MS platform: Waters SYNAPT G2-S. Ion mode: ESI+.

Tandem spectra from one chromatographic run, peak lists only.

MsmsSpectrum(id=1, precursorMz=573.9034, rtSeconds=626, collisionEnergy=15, mz_values=np.array([120.9846,221.1391,224.9944,232.8069,310.8362,369.0270,375.1899,382.8108,423.9329,471.1833,517.2242,529.2570,543.1186,572.3195]), intensity_values=np.array([54,74,62,100,42,60,46,40,38,48,44,58,44,54]))

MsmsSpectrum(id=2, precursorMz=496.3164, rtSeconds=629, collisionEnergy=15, mz_values=np.array([133.0854,179.9813,202.9514,251.2300,312.9062,375.2940,411.9398,413.3998,443.8010,450.0466,478.3597,496.3215]), intensity_values=np.array([36,89,34,64,77,89,100,32,77,43,77,66]))

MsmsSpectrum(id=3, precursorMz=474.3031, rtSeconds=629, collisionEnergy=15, mz_values=np.array([86.0764,204.9430,222.0739,241.0433,250.9218,305.9929,362.7603,365.1051,415.1279,434.3164,447.7232]), intensity_values=np.array([41,56,97,79,56,59,88,76,65,82,100]))

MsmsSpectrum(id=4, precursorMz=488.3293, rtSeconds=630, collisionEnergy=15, mz_values=np.array([186.9488,218.8336,219.2300,234.9342,234.9675,250.1452,297.8170,318.7822,319.2896,323.1034,349.0858,354.1989,359.1810,436.2687]), intensity_values=np.array([23,39,23,89,33,24,33,23,36,68,29,100,56,24]))

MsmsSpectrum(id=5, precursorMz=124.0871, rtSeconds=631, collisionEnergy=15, mz_values=np.array([83.0607,107.0597,122.0819,124.0849]), intensity_values=np.array([33,57,24,100]))

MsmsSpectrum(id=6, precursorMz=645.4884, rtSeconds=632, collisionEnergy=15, mz_values=np.array([220.9664,327.9694,428.9368,445.8899,446.7656,469.5305,503.4818,517.3220,576.8691,580.4760,596.6736,596.7074,612.4809,645.4874]), intensity_values=np.array([1,2,1,1,2,1,1,1,2,2,2,2,1,100]))

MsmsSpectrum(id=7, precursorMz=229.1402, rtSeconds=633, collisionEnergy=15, mz_values=np.array([117.0558,122.0583,127.0518,142.0854,148.0394,148.0844,158.0957,167.9976,175.1047,189.1175,198.0447,198.0571,198.1117,229.1364]), intensity_values=np.array([58,93,63,65,84,72,100,79,89,93,81,98,60,56]))

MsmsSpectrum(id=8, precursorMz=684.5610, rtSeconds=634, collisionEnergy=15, mz_values=np.array([164.9556,177.1363,268.8457,341.0169,367.3331,387.6783,393.9594,439.7565,484.0217,599.7666,642.3799,660.6185,679.9324,684.5614]), intensity_values=np.array([79,55,57,100,55,76,57,59,59,66,67,52,62,72]))

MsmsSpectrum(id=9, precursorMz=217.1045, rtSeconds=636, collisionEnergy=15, mz_values=np.array([65.0378,115.0563,116.0500,121.0783,124.0860,137.0714,143.0723,159.0928,159.0995,162.1122,173.0839,177.1117,190.1575,217.1059]), intensity_values=np.array([31,37,40,38,59,36,37,28,44,37,63,32,42,100]))

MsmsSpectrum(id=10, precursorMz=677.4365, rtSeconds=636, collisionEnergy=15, mz_values=np.array([142.0973,163.1128,217.0447,296.8934,329.1719,400.3732,406.7517,483.9146,611.7692,630.6751,633.4105,636.1805,675.1829,677.4377]), intensity_values=np.array([57,29,43,44,35,41,29,77,41,33,36,32,35,100]))

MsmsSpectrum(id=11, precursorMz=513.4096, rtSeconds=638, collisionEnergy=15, mz_values=np.array([106.9529,133.0881,152.9741,165.9650,250.9089,281.8057,289.0812,309.0721,310.7872,351.2229,418.2487,452.4012,489.1691,513.4028]), intensity_values=np.array([30,12,9,13,31,20,10,12,9,9,13,12,14,100]))

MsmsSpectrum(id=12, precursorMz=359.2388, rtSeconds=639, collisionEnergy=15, mz_values=np.array([87.0462,90.9782,119.0879,144.9046,169.1000,209.0583,218.1297,267.0959,279.0683,295.1647,319.1976,320.3569,329.9664,359.2395]), intensity_values=np.array([3,4,5,2,3,3,7,4,3,8,6,4,8,100]))

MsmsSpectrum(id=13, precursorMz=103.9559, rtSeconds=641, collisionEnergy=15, mz_values=np.array([50.7590,85.2051,93.0579]), intensity_values=np.array([94,64,100]))

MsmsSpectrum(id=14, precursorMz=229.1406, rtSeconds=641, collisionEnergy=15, mz_values=np.array([118.0683,130.1236,148.0837,149.0834,149.1050,159.1049,161.1480,172.1120,173.0841,174.1256,176.1078,195.0734,199.1269,216.1149]), intensity_values=np.array([49,71,57,100,98,34,37,40,44,51,42,48,38,37]))

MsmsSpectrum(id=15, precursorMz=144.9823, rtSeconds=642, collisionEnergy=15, mz_values=np.array([62.9284,98.0956,103.9562,105.9540,132.0667]), intensity_values=np.array([51,33,59,84,100]))

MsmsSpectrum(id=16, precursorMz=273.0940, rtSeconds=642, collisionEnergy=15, mz_values=np.array([67.0526,114.0929,115.0563,149.0809,160.0708,189.9840,192.0926,201.0477,215.0936,216.1254,217.1380,242.0760,256.2038,258.2165]), intensity_values=np.array([64,40,54,42,100,48,46,42,48,64,38,90,40,36]))

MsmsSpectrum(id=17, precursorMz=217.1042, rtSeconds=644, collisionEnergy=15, mz_values=np.array([53.0021,89.0375,95.0758,111.0904,118.0540,120.0822,145.1672,158.0719,159.8322,161.1072,173.1084,178.1059,188.1131,204.0756]), intensity_values=np.array([45,49,46,42,39,52,46,41,61,80,42,48,49,100]))

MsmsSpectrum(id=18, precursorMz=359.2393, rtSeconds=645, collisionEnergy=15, mz_values=np.array([91.0549,194.0193,213.7918,214.9713,271.1547,303.1610,304.0849,315.1406,316.2020,325.1056,342.2239,345.1547,359.2393]), intensity_values=np.array([17,6,8,7,8,6,14,9,17,11,10,10,100]))

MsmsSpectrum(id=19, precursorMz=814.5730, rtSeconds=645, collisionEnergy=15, mz_values=np.array([87.1013,125.0028,184.0729,185.0779,232.8140,233.0431,254.7863,309.1295,374.8791,606.7081,608.5181,726.7717,804.3736,814.5660]), intensity_values=np.array([5,8,100,7,6,7,8,6,6,10,5,6,7,36]))

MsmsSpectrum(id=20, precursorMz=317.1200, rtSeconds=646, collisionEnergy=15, mz_values=np.array([98.0079,114.8904,134.0127,145.0060,167.0725,172.0897,210.8166,213.1378,249.0971,259.2884,270.1340,285.7549,310.0980,317.1194]), intensity_values=np.array([13,18,22,13,18,22,26,31,39,70,18,53,31,100]))

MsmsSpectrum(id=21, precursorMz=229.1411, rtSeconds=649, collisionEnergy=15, mz_values=np.array([118.0637,128.0614,132.0805,148.0884,160.0870,174.1246,178.8328,186.1217,189.1085,190.1092,192.1390,213.1385,215.1024,229.1407]), intensity_values=np.array([28,27,21,28,19,31,20,31,23,39,28,31,27,100]))

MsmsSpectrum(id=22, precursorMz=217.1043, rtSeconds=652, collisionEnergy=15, mz_values=np.array([80.0499,107.0512,131.0591,134.0811,136.1825,141.0598,143.0758,145.0742,157.1030,161.1055,177.1194,187.1002,188.0520,202.0780]), intensity_values=np.array([64,61,64,64,57,68,82,98,75,91,77,100,64,82]))

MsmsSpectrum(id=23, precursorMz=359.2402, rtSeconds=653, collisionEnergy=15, mz_values=np.array([130.0500,134.0969,149.0858,170.0260,182.8432,184.8284,232.2550,237.0126,245.1941,249.1593,265.0291,303.1559,326.9709,359.2421]), intensity_values=np.array([6,11,6,10,5,4,6,4,6,7,8,5,8,100]))

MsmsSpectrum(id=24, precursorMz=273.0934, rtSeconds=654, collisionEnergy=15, mz_values=np.array([105.0711,134.0696,137.0840,143.0716,147.0801,148.0858,149.0677,157.0741,214.1310,228.0774,244.0970,247.1412,258.1218,273.0926]), intensity_values=np.array([30,49,38,100,42,29,42,45,63,29,48,41,31,65]))

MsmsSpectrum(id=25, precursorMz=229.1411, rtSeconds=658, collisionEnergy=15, mz_values=np.array([106.0118,118.0622,121.0860,122.0852,132.0843,137.0687,149.0724,149.1059,156.0826,159.0906,190.1086,200.0835,203.0899,229.1387]), intensity_values=np.array([39,50,70,31,53,64,78,51,46,36,42,100,39,65]))

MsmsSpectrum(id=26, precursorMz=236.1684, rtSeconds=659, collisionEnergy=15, mz_values=np.array([112.0886,116.0453,121.0883,124.0494,135.0825,148.1099,170.1714,193.1479,196.1129,197.0931,210.0767,218.0894,219.0920,220.0884]), intensity_values=np.array([28,30,36,49,40,30,40,100,70,87,53,57,28,66]))

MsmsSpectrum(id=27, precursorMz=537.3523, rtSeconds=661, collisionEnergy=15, mz_values=np.array([57.9278,82.0728,157.1907,161.0167,265.0229,342.0608,356.0795,382.7685,399.0754,420.8521,448.2368,490.7669,523.9147,537.3502]), intensity_values=np.array([49,51,40,50,44,100,46,40,40,43,57,46,57,39]))

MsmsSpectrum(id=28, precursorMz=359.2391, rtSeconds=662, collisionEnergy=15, mz_values=np.array([60.0291,135.0451,145.1011,158.0942,165.9690,203.9718,255.1581,269.3082,293.7809,300.2821,313.1961,315.1370,340.8291,359.2388]), intensity_values=np.array([9,6,5,8,4,7,7,7,9,7,7,15,7,100]))

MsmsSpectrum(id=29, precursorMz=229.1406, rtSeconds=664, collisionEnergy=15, mz_values=np.array([91.0530,105.0448,135.0648,148.0901,149.1094,160.0900,164.0912,173.1193,174.0997,174.1257,184.8428,212.1192,217.1346,229.1420]), intensity_values=np.array([37,27,23,27,29,41,23,44,28,24,29,23,49,100]))

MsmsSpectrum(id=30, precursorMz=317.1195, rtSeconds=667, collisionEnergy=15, mz_values=np.array([122.1137,128.1232,186.9135,196.0996,198.0694,207.1129,216.1448,219.1928,227.7464,250.1293,258.1358,265.0347,272.1346]), intensity_values=np.array([49,73,68,70,57,76,54,95,57,76,70,59,100]))

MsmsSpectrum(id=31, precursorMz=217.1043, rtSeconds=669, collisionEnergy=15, mz_values=np.array([109.0782,120.0679,122.0637,132.0788,137.1071,144.0780,144.0823,147.0703,151.1005,173.0688,177.1526,188.1059,204.0756,217.1051]), intensity_values=np.array([33,30,69,31,33,31,38,26,25,30,26,33,29,100]))

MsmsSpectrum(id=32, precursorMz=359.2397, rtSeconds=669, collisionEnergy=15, mz_values=np.array([74.9349,170.0089,178.0484,188.1029,224.0291,233.8298,268.0352,298.0479,303.1785,306.8238,315.8925,335.0985,345.8261,359.2393]), intensity_values=np.array([5,4,4,5,4,7,4,5,6,5,4,5,5,100]))

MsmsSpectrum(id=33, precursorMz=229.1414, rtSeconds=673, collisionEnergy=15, mz_values=np.array([113.0627,118.0647,120.0824,129.0712,132.0667,142.1194,146.0841,155.0667,158.0947,159.1070,162.1026,191.1185,212.0804,229.1392]), intensity_values=np.array([62,47,53,66,45,44,66,44,44,48,80,53,73,100]))

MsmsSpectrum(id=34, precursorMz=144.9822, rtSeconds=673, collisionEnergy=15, mz_values=np.array([77.0381,103.9541,103.9575,105.9488,105.9548,107.0630,108.0703,130.0646,132.0551,133.0657,134.0805]), intensity_values=np.array([37,32,100,32,79,74,62,79,28,38,32]))

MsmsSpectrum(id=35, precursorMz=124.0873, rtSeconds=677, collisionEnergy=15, mz_values=np.array([72.9243,78.9201,84.0446,94.0649,124.0884]), intensity_values=np.array([56,35,51,100,73]))

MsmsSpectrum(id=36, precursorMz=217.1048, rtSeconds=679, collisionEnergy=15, mz_values=np.array([93.0453,99.0462,107.0617,111.0539,117.0481,117.0554,149.0725,160.0829,173.0832,174.0535,175.1016,188.0838,202.1057,217.1043]), intensity_values=np.array([47,58,78,86,51,49,100,44,63,58,56,56,64,59]))

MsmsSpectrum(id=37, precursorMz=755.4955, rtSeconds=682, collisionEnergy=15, mz_values=np.array([146.9777,281.0521,341.0182,355.0655,441.2632,473.3830,609.5214,611.9692,631.4948,631.5070,632.5065,632.5169,743.9767,755.4935]), intensity_values=np.array([7,34,13,6,6,5,10,4,10,39,14,6,7,100]))

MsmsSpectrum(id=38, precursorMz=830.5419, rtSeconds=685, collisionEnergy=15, mz_values=np.array([86.0971,162.9538,610.5245,647.4767,648.4942,771.4655,771.4807,772.4705,773.4691,774.4714,830.5427]), intensity_values=np.array([1,1,2,3,1,55,24,38,11,2,100]))

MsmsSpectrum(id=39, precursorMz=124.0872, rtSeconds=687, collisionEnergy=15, mz_values=np.array([123.0901,124.0903,124.0957]), intensity_values=np.array([43,100,32]))

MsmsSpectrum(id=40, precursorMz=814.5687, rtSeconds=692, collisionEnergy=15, mz_values=np.array([86.0971,146.9832,609.5239,610.5225,631.5025,632.5069,633.5123,712.3774,755.4940,756.5012,757.4886,757.5077,814.5625,814.5792]), intensity_values=np.array([4,6,12,5,52,22,11,6,100,50,11,4,88,60]))

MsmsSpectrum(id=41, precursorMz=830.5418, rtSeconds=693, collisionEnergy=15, mz_values=np.array([197.9688,200.1141,426.2582,517.3157,556.7420,647.4832,757.0071,771.4669,771.4866,772.4714,773.4716,773.4825,774.4701,830.5427]), intensity_values=np.array([3,2,2,4,2,3,4,73,16,38,8,5,6,100]))

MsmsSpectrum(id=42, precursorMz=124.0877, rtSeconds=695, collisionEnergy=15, mz_values=np.array([83.0578,83.0644,94.0645,108.0810,109.0532,109.0734,121.9890,124.0839,124.0883]), intensity_values=np.array([36,44,53,62,100,51,45,62,19]))

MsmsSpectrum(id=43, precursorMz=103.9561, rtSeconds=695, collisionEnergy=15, mz_values=np.array([77.3458]), intensity_values=np.array([100]))

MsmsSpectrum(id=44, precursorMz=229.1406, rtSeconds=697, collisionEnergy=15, mz_values=np.array([77.0395,136.0996,145.0761,145.0894,147.0915,150.8340,176.1054,184.0991,185.0725,187.1181,197.0842,203.1553,212.0700,229.1413]), intensity_values=np.array([51,31,35,40,27,34,28,34,62,34,28,27,28,100]))

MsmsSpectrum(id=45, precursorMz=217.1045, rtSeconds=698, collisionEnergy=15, mz_values=np.array([82.0680,134.0812,144.0802,146.0968,160.0867,161.0954,162.1040,171.0936,176.1154,177.0478,177.1184,190.0840,200.1140,217.1060]), intensity_values=np.array([69,100,81,54,56,54,62,48,52,52,81,56,65,75]))

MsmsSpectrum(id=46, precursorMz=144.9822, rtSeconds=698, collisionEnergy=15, mz_values=np.array([103.9559,105.9511,121.0747,133.0632]), intensity_values=np.array([100,26,38,39]))

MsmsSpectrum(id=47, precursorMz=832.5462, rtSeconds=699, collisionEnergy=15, mz_values=np.array([104.0595,184.0713,241.0503,258.8955,575.0052,654.8572,771.4747,772.4687,772.4843,773.4612,773.4857,773.6631,793.9230,832.5378]), intensity_values=np.array([8,10,7,10,9,8,15,13,22,25,20,8,7,100]))

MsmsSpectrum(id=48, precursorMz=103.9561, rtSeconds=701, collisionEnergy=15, mz_values=np.array([64.1094,95.4664]), intensity_values=np.array([85,100]))

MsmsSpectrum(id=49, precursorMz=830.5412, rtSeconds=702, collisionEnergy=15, mz_values=np.array([448.5394,467.8040,491.6756,556.8830,636.9036,645.9860,771.4678,772.4646,772.4844,773.4568,773.4876,774.4780,830.5335,830.5500]), intensity_values=np.array([10,7,7,6,7,9,100,50,17,17,20,10,95,44]))

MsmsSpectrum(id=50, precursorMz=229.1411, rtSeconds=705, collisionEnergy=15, mz_values=np.array([77.0387,107.0728,145.0919,147.0784,149.1099,157.1415,161.1092,170.0715,173.1035,173.1090,174.1251,198.8976,203.1150,213.1119]), intensity_values=np.array([76,43,55,53,65,48,53,62,44,100,76,50,47,95]))

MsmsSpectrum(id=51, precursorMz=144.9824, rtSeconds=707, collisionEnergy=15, mz_values=np.array([62.9293,105.9555,107.0607,117.0587,131.0514,133.0631,133.0905,142.0659]), intensity_values=np.array([38,48,41,100,68,51,51,38]))

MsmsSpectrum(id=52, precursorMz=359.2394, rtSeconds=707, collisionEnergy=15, mz_values=np.array([80.0620,199.0854,224.0258,249.1241,268.3012,290.8115,313.9695,333.2159,359.2381]), intensity_values=np.array([6,7,5,3,5,3,2,4,100]))

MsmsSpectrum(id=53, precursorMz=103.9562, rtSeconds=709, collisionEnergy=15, mz_values=np.array([51.2882,63.7927,76.1200,87.0636]), intensity_values=np.array([59,86,100,57]))

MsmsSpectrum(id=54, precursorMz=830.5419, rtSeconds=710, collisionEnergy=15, mz_values=np.array([244.0181,392.3495,457.0285,468.9327,665.5623,771.4664,772.4697,773.1902,773.4860,773.5199,774.4678,791.1386,830.5306,830.5473]), intensity_values=np.array([9,8,9,10,7,100,51,13,13,8,10,9,28,27]))

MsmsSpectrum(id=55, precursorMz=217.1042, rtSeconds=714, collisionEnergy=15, mz_values=np.array([94.0409,101.0758,124.0889,135.0547,145.0764,159.0969,160.0844,161.0843,162.1039,163.1384,170.0602,189.0965,199.0981,217.1030]), intensity_values=np.array([100,43,41,51,46,88,46,99,40,45,81,35,41,45]))

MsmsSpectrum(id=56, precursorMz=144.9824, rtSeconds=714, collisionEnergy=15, mz_values=np.array([80.0499,103.9543,103.9578,105.9533,118.0663,126.0159,131.0694,131.0733,132.0692,133.0784]), intensity_values=np.array([72,39,55,54,63,45,35,100,75,93]))

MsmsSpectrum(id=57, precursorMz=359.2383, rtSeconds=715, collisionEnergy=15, mz_values=np.array([78.0414,149.0207,151.8342,158.1524,170.0687,184.9819,186.9184,206.9830,224.1501,248.1286,262.0218,307.0547,359.2353,359.2424]), intensity_values=np.array([8,11,7,12,11,9,8,8,7,10,17,7,100,50]))

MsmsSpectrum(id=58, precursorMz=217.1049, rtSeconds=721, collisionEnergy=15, mz_values=np.array([121.0798,126.0471,135.0952,143.0501,143.0693,144.1142,147.1063,159.0549,160.1174,172.0852,173.1076,174.1028,191.1267,201.1496]), intensity_values=np.array([56,47,63,66,100,42,68,83,69,66,63,85,63,44]))

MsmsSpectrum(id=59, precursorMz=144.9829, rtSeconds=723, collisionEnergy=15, mz_values=np.array([92.0508,103.9543,105.9533,106.9576,107.0611,110.0936,120.0800,128.0539]), intensity_values=np.array([41,68,37,22,20,42,21,100]))

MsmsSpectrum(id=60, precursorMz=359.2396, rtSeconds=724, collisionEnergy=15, mz_values=np.array([186.1246,186.9150,204.1518,208.7665,225.1028,226.9091,257.1775,268.2959,273.1460,342.2496,359.2383]), intensity_values=np.array([4,10,10,7,7,6,3,4,14,15,100]))

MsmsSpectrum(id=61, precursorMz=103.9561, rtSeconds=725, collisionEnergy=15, mz_values=np.array([59.0578,62.6046,69.3738]), intensity_values=np.array([60,100,43]))

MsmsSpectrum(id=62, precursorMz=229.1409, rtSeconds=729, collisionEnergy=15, mz_values=np.array([71.9253,101.0378,120.0799,133.0733,144.0799,149.0918,158.0952,171.1021,174.1284,188.1215,188.1330,193.0663,215.0627,229.1411]), intensity_values=np.array([77,57,100,65,57,60,58,60,55,54,69,54,74,68]))

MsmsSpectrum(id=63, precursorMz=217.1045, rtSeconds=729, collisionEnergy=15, mz_values=np.array([81.0577,93.0563,108.0717,115.0547,130.0650,146.0992,148.0868,149.0688,160.0777,161.1114,177.0502,190.1232,191.1305,203.1367]), intensity_values=np.array([79,57,53,100,57,78,98,87,74,64,57,64,57,59]))

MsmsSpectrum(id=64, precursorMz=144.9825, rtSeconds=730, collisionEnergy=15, mz_values=np.array([62.9319,91.0550,103.9542,103.9580,105.9535,121.9673,133.0884]), intensity_values=np.array([54,35,77,44,77,100,71]))

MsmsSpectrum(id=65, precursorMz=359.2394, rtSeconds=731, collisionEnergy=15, mz_values=np.array([115.0355,121.0999,161.1064,190.1117,193.1269,198.1040,254.9608,268.8099,291.1122,313.2041,315.1339,326.9697,359.2354,359.2420]), intensity_values=np.array([23,12,10,19,12,10,12,12,19,10,17,37,83,100]))

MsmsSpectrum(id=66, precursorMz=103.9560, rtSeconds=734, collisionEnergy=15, mz_values=np.array([72.0812]), intensity_values=np.array([100]))

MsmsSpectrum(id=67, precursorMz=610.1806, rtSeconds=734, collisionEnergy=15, mz_values=np.array([147.0671,221.0825,250.9626,266.9937,266.9997,270.9702,281.0499,282.0518,326.9625,355.0659,355.0740,357.0637,437.3461,447.9401]), intensity_values=np.array([19,100,15,18,48,20,43,15,13,76,23,21,18,15]))

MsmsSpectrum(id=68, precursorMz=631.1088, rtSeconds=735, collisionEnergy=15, mz_values=np.array([95.0866,106.9521,192.9692,216.8327,256.9186,280.2593,302.9423,308.8776,337.2738,359.1057,361.4479,454.7156,491.9415,628.3723]), intensity_values=np.array([29,46,77,45,79,31,35,30,100,43,29,75,63,57]))

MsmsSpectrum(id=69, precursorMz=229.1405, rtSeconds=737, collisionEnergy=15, mz_values=np.array([66.0363,132.0830,149.0836,154.0802,159.1069,168.1587,172.0954,174.1024,174.1283,175.0997,185.0835,186.0930,201.0567,229.1420]), intensity_values=np.array([100,30,32,70,33,35,37,50,83,48,37,42,35,98]))

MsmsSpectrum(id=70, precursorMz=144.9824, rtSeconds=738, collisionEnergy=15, mz_values=np.array([77.0387,78.0330,79.1083,103.9565,132.0591]), intensity_values=np.array([9,9,16,100,22]))

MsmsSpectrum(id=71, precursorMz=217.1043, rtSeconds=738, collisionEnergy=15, mz_values=np.array([116.0593,122.0806,133.0770,133.0909,148.0207,159.0525,159.0684,159.0895,161.0888,162.0678,177.0476,177.1269,201.0984,217.1046]), intensity_values=np.array([41,81,48,54,71,40,90,33,54,38,44,60,40,100]))

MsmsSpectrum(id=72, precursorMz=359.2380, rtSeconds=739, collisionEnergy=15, mz_values=np.array([81.0444,119.0856,141.1421,189.0602,250.9056,268.3017,296.9256,313.1999,345.6956,359.2395]), intensity_values=np.array([6,4,4,4,3,3,7,4,10,100]))

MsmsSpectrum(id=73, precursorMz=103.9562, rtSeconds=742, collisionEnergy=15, mz_values=np.array([67.0547,75.3734]), intensity_values=np.array([100,30]))

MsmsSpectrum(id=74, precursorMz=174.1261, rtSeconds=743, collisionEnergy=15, mz_values=np.array([102.0330,117.0570,118.0670,120.0559,130.0644,138.0780,144.0801,146.0702,149.1049,157.0734,158.0944,159.0932,160.0880,162.1034]), intensity_values=np.array([31,100,39,49,55,29,34,38,58,29,41,34,75,51]))

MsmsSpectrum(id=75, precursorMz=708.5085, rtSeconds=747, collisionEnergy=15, mz_values=np.array([439.2008,495.2651,496.2673,551.3257,552.3276,607.3752,607.3857,607.3978,608.3879,609.5051,663.4456,663.4562,664.4542,708.5061]), intensity_values=np.array([37,100,17,63,19,9,33,18,28,9,30,13,45,22]))

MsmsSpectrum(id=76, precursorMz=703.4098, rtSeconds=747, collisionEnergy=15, mz_values=np.array([139.9158,234.9620,241.0423,334.9105,415.9475,526.8903,551.3301,562.5034,592.1686,607.3934,608.3865,663.4577,668.9733,703.4164]), intensity_values=np.array([18,31,28,15,19,38,26,18,17,22,21,34,22,100]))

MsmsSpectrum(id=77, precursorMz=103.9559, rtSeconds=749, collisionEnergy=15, mz_values=np.array([87.8704,93.0579]), intensity_values=np.array([38,100]))

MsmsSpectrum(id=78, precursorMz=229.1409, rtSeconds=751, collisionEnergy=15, mz_values=np.array([115.0539,133.0126,133.0883,142.0790,148.0874,149.0847,158.0947,170.0929,174.1125,175.0786,176.1198,184.0900,188.1180,199.0352]), intensity_values=np.array([88,71,96,64,75,54,54,70,57,54,100,55,77,59]))

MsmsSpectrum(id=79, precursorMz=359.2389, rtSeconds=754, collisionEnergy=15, mz_values=np.array([91.0513,129.1366,152.1134,168.9832,185.8620,196.9667,222.9758,250.0605,257.1675,280.0883,294.2982,308.0730,325.1632,359.2374]), intensity_values=np.array([9,7,13,12,7,10,16,7,11,7,10,6,7,100]))

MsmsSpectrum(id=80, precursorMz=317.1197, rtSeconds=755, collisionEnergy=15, mz_values=np.array([99.0440,135.1037,162.1025,179.9868,184.1096,185.1203,217.8399,230.8916,237.0096,238.1140,239.0463,275.3219,317.1190]), intensity_values=np.array([12,33,10,25,10,14,18,11,17,14,12,14,100]))

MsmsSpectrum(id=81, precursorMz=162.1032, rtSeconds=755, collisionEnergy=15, mz_values=np.array([91.0519,107.0607,109.0532,117.0614,121.0903,123.0801,125.0739,132.0842,134.0911,137.0813,147.0895,148.1111,149.0463,162.1011]), intensity_values=np.array([58,44,49,60,82,84,69,84,60,49,44,64,100,93]))

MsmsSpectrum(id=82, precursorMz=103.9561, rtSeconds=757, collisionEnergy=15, mz_values=np.array([54.0060,54.6112,61.2077,79.7431,87.0738,94.9217,98.6919]), intensity_values=np.array([81,96,100,58,52,67,56]))

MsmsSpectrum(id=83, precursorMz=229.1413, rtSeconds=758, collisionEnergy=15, mz_values=np.array([108.0557,132.0795,146.0742,150.1039,156.0535,159.0010,160.0733,162.1066,173.1077,185.1067,187.0942,190.9976,191.1321,215.0903]), intensity_values=np.array([88,53,69,100,40,70,50,42,43,47,45,76,78,47]))

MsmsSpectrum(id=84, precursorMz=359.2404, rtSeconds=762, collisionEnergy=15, mz_values=np.array([126.8277,140.1331,156.0207,185.9614,215.7714,224.1144,244.1203,294.9082,314.3499,315.9109,319.6538,325.1041,340.2310,359.2388]), intensity_values=np.array([9,6,8,7,8,8,7,6,15,13,7,12,11,100]))

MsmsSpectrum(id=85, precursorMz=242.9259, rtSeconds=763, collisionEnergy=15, mz_values=np.array([118.0395,121.0903,122.0833,125.0445,139.0849,158.0282,158.0941,160.0890,169.0698,185.1064,196.2407,197.1170,218.0731,226.1211]), intensity_values=np.array([61,56,36,62,38,66,39,54,64,100,39,48,39,41]))

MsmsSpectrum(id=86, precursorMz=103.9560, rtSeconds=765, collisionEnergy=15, mz_values=np.array([61.1428,86.4621]), intensity_values=np.array([88,100]))

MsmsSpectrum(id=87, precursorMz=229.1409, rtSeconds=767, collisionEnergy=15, mz_values=np.array([73.9902,81.0698,148.0848,149.1210,159.1053,160.0776,174.1021,174.1332,187.0947,190.1323,200.1139,201.1406,213.1177,229.1430]), intensity_values=np.array([65,64,70,47,56,80,39,36,45,52,33,33,38,100]))

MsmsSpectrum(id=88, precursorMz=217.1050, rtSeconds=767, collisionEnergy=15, mz_values=np.array([116.0635,125.0837,132.0868,135.0929,146.0992,148.1114,158.0974,160.0689,173.1111,176.1174,176.1433,177.0855,201.0714,201.1137]), intensity_values=np.array([58,79,61,71,94,68,55,76,79,97,68,74,100,55]))

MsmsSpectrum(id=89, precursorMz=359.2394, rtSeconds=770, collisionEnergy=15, mz_values=np.array([119.0880,144.9056,151.0777,198.0854,206.0215,224.0270,226.9068,268.2971,269.9169,269.9892,272.1152,281.0687,286.7174,359.2388]), intensity_values=np.array([9,9,7,6,12,6,6,6,6,12,8,11,12,100]))

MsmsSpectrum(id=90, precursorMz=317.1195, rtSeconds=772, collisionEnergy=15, mz_values=np.array([99.0461,116.0617,120.9893,129.0705,145.0710,148.0954,161.0135,195.9734,203.1030,271.1136,272.1049,273.0302,299.1535,317.1240]), intensity_values=np.array([55,49,64,87,92,43,51,100,43,81,92,43,83,49]))

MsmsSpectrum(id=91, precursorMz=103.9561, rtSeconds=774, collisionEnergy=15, mz_values=np.array([65.1300,69.1536,93.0574]), intensity_values=np.array([100,56,71]))
